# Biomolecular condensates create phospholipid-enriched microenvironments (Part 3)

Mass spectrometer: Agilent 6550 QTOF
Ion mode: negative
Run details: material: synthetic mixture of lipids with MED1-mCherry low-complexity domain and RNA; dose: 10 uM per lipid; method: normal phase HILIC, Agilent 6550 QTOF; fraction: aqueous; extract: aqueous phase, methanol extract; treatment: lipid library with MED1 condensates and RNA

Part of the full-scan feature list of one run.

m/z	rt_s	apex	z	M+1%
453.003	522	8.1e3	-	-
201.113	522	7.1e3	-	-
410.014	522	6.9e3	-	-
613.023	522	6.9e3	-	-
434.016	522	6.6e3	-	-
466.019	522	6.4e3	-	-
612.026	522	6.3e3	-	-
561.020	522	5.8e3	-	-
193.087	523	2.9e4	-	-
182.993	523	1.9e4	-	-
270.252	523	1.1e4	-	-
241.004	523	9.2e3	-	-
487.016	523	8.2e3	-	-
241.142	523	7.2e3	-	-
425.015	523	7.2e3	-	-
557.020	523	6.7e3	-	-
293.945	524	2.8e4	-	-
242.989	524	2.3e4	-	-
196.922	524	2.2e4	-	-
306.963	524	2.1e4	-	-
117.928	524	2.0e4	-	-
365.236	524	1.7e4	-	-
294.982	524	1.6e4	-	-
354.059	524	1.2e4	-	-
331.020	524	1.1e4	-	-
275.165	524	9.6e3	-	-
337.205	524	9.3e3	-	-
325.009	524	8.9e3	-	-
304.022	524	8.8e3	-	-
655.036	524	8.7e3	-	-
393.267	524	8.5e3	-	-
212.980	524	8.3e3	-	-
222.997	524	8.0e3	-	-
555.015	524	7.6e3	-	-
352.858	524	7.1e3	-	-
208.933	524	6.8e3	-	-
128.950	524	6.1e3	-	-
277.181	525	2.2e4	-	-
211.134	525	1.2e4	-	-
272.012	525	7.9e3	-	-
415.015	525	7.6e3	-	-
511.013	525	6.4e3	-	-
529.017	525	6.4e3	-	-
424.018	525	6.2e3	-	-
243.087	526	2.5e4	-	-
146.989	526	1.1e4	-	-
283.008	526	9.0e3	-	-
295.890	526	8.7e3	-	-
247.170	526	6.6e3	-	-
495.015	526	6.6e3	-	-
607.017	526	6.4e3	-	-
61.018	527	8.8e3	-	-
1010.486	527	8.7e3	-	-
185.118	527	8.3e3	-	-
127.002	527	7.9e3	-	-
236.919	527	7.2e3	-	-
442.015	527	7.2e3	-	-
634.058	527	7.1e3	-	-
577.019	527	6.1e3	-	-
549.019	527	6.1e3	-	-
455.756	528	3.1e4	2	52
423.011	528	1.0e4	-	-
365.009	528	8.5e3	-	-
816.363	529	2.3e4	1	38
854.361	529	9.7e3	-	-
517.006	529	8.5e3	-	-
912.519	529	8.1e3	-	-
187.997	529	7.9e3	-	-
276.045	530	2.3e4	-	-
230.998	530	1.1e4	-	-
287.002	530	8.7e3	-	-
133.924	530	8.1e3	-	-
569.017	530	6.8e3	-	-
441.249	531	2.0e4	2	48
174.088	531	1.7e4	-	-
441.007	531	1.1e4	-	-
277.064	531	5.5e3	-	-
401.997	532	2.0e4	-	-
525.142	532	1.8e4	-	-
515.997	532	1.2e4	-	-
92.996	532	1.1e4	-	-
147.030	532	9.5e3	-	-
753.466	532	9.3e3	-	-
561.020	532	5.9e3	-	-
621.078	533	2.1e4	-	-
219.101	533	1.2e4	-	-
286.005	533	6.3e3	-	-
236.002	534	7.3e3	-	-
503.011	534	6.4e3	-	-
400.020	534	6.3e3	-	-
460.018	535	1.7e4	-	-
269.139	535	1.1e4	-	-
461.017	535	9.7e3	-	-
244.057	535	7.9e3	-	-
297.011	535	7.8e3	-	-
371.868	535	7.6e3	-	-
495.020	535	6.7e3	-	-
337.018	535	6.7e3	-	-
382.017	535	6.5e3	-	-
41.998	535	5.8e3	-	-
159.067	536	3.0e4	-	-
444.978	536	1.7e4	-	-
508.556	536	1.1e4	-	-
115.040	536	7.5e3	-	-
220.003	536	6.8e3	-	-
134.033	536	6.6e3	-	-
565.021	536	6.3e3	-	-
88.040	537	3.0e4	-	-
204.015	537	1.7e4	-	-
444.974	537	1.6e4	-	-
169.956	537	1.5e4	-	-
639.087	537	1.4e4	-	-
306.000	537	1.4e4	-	-
709.084	537	1.2e4	-	-
311.295	537	1.2e4	-	-
356.891	537	8.3e3	-	-
452.877	537	8.2e3	-	-
641.060	537	8.0e3	-	-
737.052	537	7.8e3	-	-
255.001	537	7.7e3	-	-
445.022	537	7.4e3	-	-
372.867	537	6.9e3	-	-
601.018	537	6.7e3	-	-
388.020	537	6.0e3	-	-
301.030	538	2.9e4	-	-
143.108	538	2.2e4	-	-
270.990	538	1.8e4	-	-
323.189	538	1.6e4	-	-
320.997	538	1.5e4	-	-
435.082	538	1.5e4	-	-
231.956	538	1.1e4	-	-
236.003	538	9.4e3	-	-
289.001	538	9.0e3	-	-
287.008	538	8.7e3	-	-
331.014	538	8.0e3	-	-
187.972	538	7.7e3	-	-
458.019	538	7.5e3	-	-
275.002	538	7.4e3	-	-
444.022	538	7.0e3	-	-
232.008	538	6.8e3	-	-
332.016	538	6.6e3	-	-
483.020	538	6.2e3	-	-
319.009	539	2.3e4	1	35
302.997	539	2.0e4	-	-
161.044	539	1.0e4	-	-
199.014	539	9.1e3	-	-
281.248	539	9.1e3	-	-
143.075	539	8.8e3	-	-
257.007	539	7.5e3	-	-
282.019	539	6.9e3	-	-
260.009	539	6.0e3	-	-
521.019	539	5.6e3	-	-
94.981	540	2.8e4	-	-
367.010	540	1.8e4	-	-
249.977	540	1.7e4	-	-
307.005	540	1.0e4	-	-
231.003	540	8.8e3	-	-
270.008	540	8.1e3	-	-
212.985	540	7.9e3	-	-
314.003	540	7.0e3	-	-
97.960	541	2.8e4	-	-
368.016	541	8.4e3	-	-
375.014	541	8.0e3	-	-
523.012	541	7.9e3	-	-
434.866	541	6.9e3	-	-
371.005	542	1.2e4	-	-
980.018	542	1.1e4	-	-
205.160	542	9.0e3	-	-
241.181	542	8.6e3	-	-
121.030	542	8.6e3	-	-
239.027	542	8.2e3	-	-
308.009	542	7.1e3	-	-
547.018	542	6.1e3	-	-
176.996	543	3.1e4	-	-
210.006	543	2.0e4	-	-
616.061	543	1.9e4	-	-
647.073	543	1.2e4	-	-
1065.000	543	1.1e4	-	-
473.019	543	1.0e4	-	-
265.006	543	8.6e3	-	-
370.013	543	8.5e3	-	-
206.156	543	7.9e3	-	-
397.009	543	7.8e3	-	-
452.997	543	7.8e3	-	-
204.992	543	7.6e3	-	-
618.055	543	7.5e3	-	-
205.020	543	7.4e3	-	-
208.934	543	7.0e3	-	-
251.007	543	7.0e3	-	-
549.011	543	6.9e3	-	-
529.015	543	6.5e3	-	-
128.998	543	6.4e3	-	-
34.968	543	6.4e3	-	-
131.035	544	2.7e4	-	-
156.928	544	2.2e4	-	-
131.945	544	1.4e4	-	-
649.065	544	1.4e4	-	-
1063.003	544	1.1e4	-	-
250.145	544	1.1e4	-	-
101.934	544	1.0e4	-	-
715.005	544	1.0e4	-	-
1061.006	544	9.9e3	-	-
237.000	544	9.3e3	-	-
1059.008	544	8.9e3	-	-
1067.002	544	8.8e3	-	-
187.997	544	8.3e3	-	-
767.048	544	7.9e3	-	-
379.012	544	7.9e3	-	-
765.048	544	7.7e3	-	-
769.046	544	7.4e3	-	-
215.057	544	7.2e3	-	-
431.087	544	7.2e3	-	-
509.017	544	7.0e3	-	-
266.019	544	6.7e3	-	-
41.998	544	6.6e3	-	-
645.079	545	1.8e4	-	-
226.994	545	1.8e4	-	-
185.155	545	1.8e4	-	-
403.009	545	1.3e4	-	-
318.014	545	7.5e3	-	-
197.018	545	7.5e3	-	-
433.013	545	7.4e3	-	-
339.326	545	7.0e3	-	-
223.008	545	6.7e3	-	-
314.008	545	6.6e3	-	-
211.003	545	6.4e3	-	-
229.046	546	3.4e4	-	-
157.001	546	1.8e4	-	-
177.994	546	1.7e4	-	-
376.999	546	1.2e4	-	-
617.047	546	9.1e3	-	-
236.921	546	7.0e3	-	-
612.028	546	6.5e3	-	-
1057.011	547	8.7e3	-	-
481.018	547	7.8e3	-	-
635.047	547	7.6e3	-	-
325.016	547	7.4e3	-	-
313.009	547	7.2e3	-	-
247.170	547	7.0e3	-	-
404.015	547	6.5e3	-	-
272.923	548	1.9e4	-	-
166.016	548	1.6e4	-	-
284.942	548	1.1e4	-	-
761.051	548	1.0e4	-	-
245.039	548	9.8e3	-	-
1055.013	548	9.6e3	-	-
763.050	548	7.4e3	-	-
183.991	548	7.3e3	-	-
587.019	548	6.3e3	-	-
705.004	549	3.1e4	1	55
288.953	549	1.4e4	-	-
238.982	549	1.4e4	-	-
1051.017	549	1.4e4	1	59
370.057	549	1.1e4	-	-
371.002	549	1.0e4	-	-
759.054	549	9.2e3	-	-
295.032	549	8.1e3	-	-
557.021	549	7.0e3	-	-
224.022	549	6.4e3	-	-
191.001	550	1.9e4	-	-
374.899	550	1.4e4	-	-
238.987	550	1.2e4	-	-
216.999	550	1.1e4	-	-
331.011	550	9.2e3	-	-
212.980	550	8.7e3	-	-
445.064	550	7.8e3	-	-
481.015	550	6.7e3	-	-
577.035	550	6.1e3	-	-
283.008	551	9.8e3	-	-
329.011	551	8.1e3	-	-
632.066	551	8.0e3	-	-
408.870	551	7.4e3	-	-
519.017	551	7.3e3	-	-
281.004	551	6.6e3	-	-
330.892	552	2.6e4	-	-
266.931	552	2.5e4	-	-
196.903	552	2.4e4	-	-
275.051	552	1.7e4	-	-
1049.018	552	1.3e4	1	63
444.976	552	1.2e4	-	-
258.014	552	9.1e3	-	-
241.007	552	8.9e3	-	-
1106.070	552	8.0e3	1	100
275.007	552	7.8e3	-	-
475.018	552	7.5e3	-	-
773.585	552	7.1e3	-	-
153.000	552	7.0e3	-	-
429.022	552	6.7e3	-	-
503.012	552	6.7e3	-	-
1045.020	553	2.4e4	1	53
1043.023	553	1.7e4	1	71
1101.075	553	1.5e4	1	60
610.069	553	1.4e4	-	-
444.984	553	1.3e4	-	-
642.083	553	1.1e4	-	-
451.018	553	1.0e4	-	-
101.061	553	9.6e3	-	-
505.014	553	8.4e3	-	-
272.012	553	7.2e3	-	-
477.011	553	6.8e3	-	-
543.008	553	6.3e3	-	-
302.010	554	1.3e4	-	-
523.002	554	1.1e4	-	-
305.010	554	1.0e4	-	-
517.035	554	9.4e3	-	-
871.011	554	9.0e3	1	86
113.989	554	8.7e3	-	-
220.004	554	7.1e3	-	-
569.022	554	6.0e3	-	-
154.948	555	3.6e4	-	-
1103.072	555	2.0e4	1	55
424.996	555	1.2e4	-	-
870.018	555	9.0e3	-	-
497.020	555	6.2e3	-	-
173.958	556	3.1e4	-	-
424.989	556	1.4e4	-	-
248.582	556	8.9e3	-	-
612.052	556	7.1e3	-	-
286.002	556	6.5e3	-	-
515.021	556	6.1e3	-	-
753.063	557	2.1e4	1	40
325.184	557	2.1e4	-	-
369.008	557	2.0e4	-	-
709.071	557	9.4e3	-	-
649.060	557	8.5e3	-	-
287.008	557	7.9e3	-	-
525.020	557	7.2e3	-	-
471.011	557	6.7e3	-	-
369.060	558	3.6e4	-	-
311.169	558	2.1e4	-	-
520.980	558	1.9e4	-	-
435.002	558	1.1e4	-	-
530.954	558	8.6e3	-	-
757.054	558	8.3e3	-	-
172.071	558	8.2e3	-	-
334.020	558	7.8e3	-	-
707.015	558	7.7e3	-	-
507.018	558	7.7e3	-	-
483.020	558	7.1e3	-	-
535.014	558	6.8e3	-	-
297.243	558	6.7e3	-	-
272.884	559	2.3e4	-	-
119.035	559	1.5e4	-	-
343.009	559	1.4e4	-	-
192.912	559	1.4e4	-	-
528.958	559	1.4e4	-	-
339.199	559	1.3e4	-	-
531.977	559	1.1e4	-	-
598.946	559	1.0e4	-	-
447.021	559	1.0e4	-	-
426.995	559	1.0e4	-	-
358.009	559	9.9e3	-	-
453.009	559	9.2e3	-	-
231.001	559	8.9e3	-	-
236.997	559	8.6e3	-	-
284.014	559	8.0e3	-	-
248.080	560	3.4e4	-	-
333.032	560	1.7e4	-	-
376.021	560	1.2e4	-	-
296.922	560	1.2e4	-	-
632.076	560	1.0e4	-	-
255.003	560	7.7e3	-	-
537.017	560	7.6e3	-	-
515.033	560	7.5e3	-	-
545.014	560	7.5e3	-	-
394.007	560	7.4e3	-	-
285.270	560	7.0e3	-	-
555.079	560	7.0e3	-	-
479.016	560	6.7e3	-	-
312.900	561	3.8e4	-	-
247.940	561	2.7e4	-	-
350.916	561	2.5e4	-	-
275.047	561	2.0e4	-	-
650.092	561	1.8e4	-	-
185.057	561	1.6e4	-	-
260.957	561	1.4e4	-	-
235.923	561	1.4e4	-	-
306.908	561	1.2e4	-	-
229.035	561	1.1e4	-	-
209.013	561	1.0e4	-	-
218.947	561	9.7e3	-	-
278.008	561	8.3e3	-	-
300.012	561	7.8e3	-	-
181.025	561	7.5e3	-	-
241.142	561	7.2e3	-	-
252.015	562	3.3e4	-	-
247.057	562	2.7e4	-	-
229.072	562	1.9e4	-	-
452.007	562	1.8e4	-	-
353.213	562	1.7e4	-	-
258.921	562	1.5e4	-	-
290.006	562	1.4e4	-	-
183.004	562	1.3e4	-	-
227.040	562	1.1e4	-	-
269.001	562	1.1e4	-	-
335.901	562	1.1e4	-	-
332.023	562	1.0e4	-	-
289.010	562	1.0e4	-	-
273.009	562	9.4e3	-	-
339.014	562	9.4e3	-	-
